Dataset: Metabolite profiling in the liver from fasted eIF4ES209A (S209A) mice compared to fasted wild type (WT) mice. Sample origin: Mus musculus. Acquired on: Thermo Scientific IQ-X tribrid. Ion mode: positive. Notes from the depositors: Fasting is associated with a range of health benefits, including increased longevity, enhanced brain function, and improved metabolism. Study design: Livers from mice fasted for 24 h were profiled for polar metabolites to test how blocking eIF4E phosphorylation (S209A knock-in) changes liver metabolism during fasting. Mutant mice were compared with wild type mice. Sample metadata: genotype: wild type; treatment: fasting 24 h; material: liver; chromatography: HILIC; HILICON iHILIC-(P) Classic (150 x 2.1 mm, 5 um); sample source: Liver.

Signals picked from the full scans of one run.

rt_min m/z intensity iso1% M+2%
5.95 405.170 5.5e4 - -
5.95 780.554 5.2e4 - -
5.95 832.585 5.1e4 - -
5.95 786.600 4.4e4 - -
5.95 525.375 4.2e4 - -
5.95 180.069 4.1e4 - -
5.98 244.095 4.6e5 - -
5.98 203.139 4.3e5 9 -
5.98 423.182 2.9e5 21 -
5.98 414.163 2.3e5 15 -
5.98 196.097 1.8e5 - -
5.98 130.092 1.3e5 - -
5.98 98.071 1.1e5 - -
5.98 402.163 9.4e4 - -
5.98 119.016 9.0e4 - -
5.98 160.133 6.6e4 - -
5.98 140.038 6.2e4 - -
6.01 307.065 4.4e5 - -
6.01 230.140 2.9e5 - -
6.01 487.215 2.6e5 18 -
6.01 378.134 2.5e5 16 -
6.01 168.066 1.6e5 - -
6.01 388.147 9.4e4 - -
6.01 259.100 7.2e4 - -
6.01 247.129 6.2e4 - -
6.01 219.134 6.0e4 - -
6.01 154.038 5.7e4 - -
6.01 448.150 5.5e4 - -
6.01 359.241 5.4e4 - -
6.01 319.704 5.2e4 43 -
6.01 154.134 4.9e4 - -
6.03 852.180 1.5e5 29 -
6.03 569.159 1.1e5 - -
6.03 591.141 8.0e4 - -
6.03 146.118 7.0e4 - -
6.06 141.999 1.3e5 - -
6.06 160.103 1.0e5 - -
6.08 116.064 4.6e5 21 -
6.08 346.187 2.8e5 12 -
6.08 116.079 2.6e5 - -
6.08 114.091 2.4e5 - -
6.08 243.109 2.3e5 - -
6.08 382.172 2.2e5 - -
6.08 323.039 1.9e5 - -
6.08 498.282 1.7e5 - -
6.08 246.080 1.7e5 - -
6.08 344.135 1.6e5 - -
6.08 489.230 1.6e5 - -
6.08 262.091 1.6e5 - -
6.08 312.194 1.3e5 - -
6.08 279.094 1.1e5 - -
6.08 169.134 1.0e5 - -
6.08 353.220 1.0e5 - -
6.08 83.546 1.0e5 - -
6.08 284.135 1.0e5 - -
6.08 289.177 9.9e4 - -
6.08 364.118 8.7e4 - -
6.08 103.956 8.6e4 - -
6.08 186.124 7.9e4 - -
6.08 518.153 7.9e4 - -
6.08 83.547 7.7e4 - -
6.08 245.150 7.6e4 - -
6.08 161.094 7.2e4 - -
6.08 234.134 6.8e4 - -
6.08 248.164 6.6e4 - -
6.08 228.054 6.1e4 - -
6.08 228.233 4.6e4 - -
6.11 117.068 5.4e5 - -
6.11 266.124 1.6e5 - -
6.11 204.098 1.5e5 - -
6.11 231.124 6.5e4 - -
6.11 158.154 6.4e4 - -
6.11 354.203 4.8e4 - -
6.11 278.065 4.7e4 - -
6.11 235.913 4.3e4 - -
6.11 153.066 3.8e4 - -
6.13 260.197 3.0e5 11 -
6.13 262.129 2.1e5 - -
6.13 248.113 1.4e5 - -
6.13 221.017 7.9e4 - -
6.13 71.062 4.2e4 - -
6.13 376.151 4.0e4 - -
6.16 302.160 4.8e5 11 -
6.16 116.078 2.8e5 - -
6.16 219.019 2.4e5 - -
6.16 296.080 1.2e5 - -
6.16 284.125 9.3e4 - -
6.16 158.081 6.7e4 - -
6.16 158.097 5.7e4 - -
6.16 179.064 4.5e4 - -
6.16 300.278 4.0e4 - -
6.16 499.287 4.0e4 - -
6.19 157.097 3.6e5 12 -
6.19 306.081 3.4e5 15 -
6.19 322.055 1.4e5 - -
6.19 348.202 1.2e5 - -
6.19 132.066 1.1e5 - -
6.19 589.172 1.1e5 - -
6.19 381.181 8.6e4 - -
6.21 203.139 4.9e5 8 -
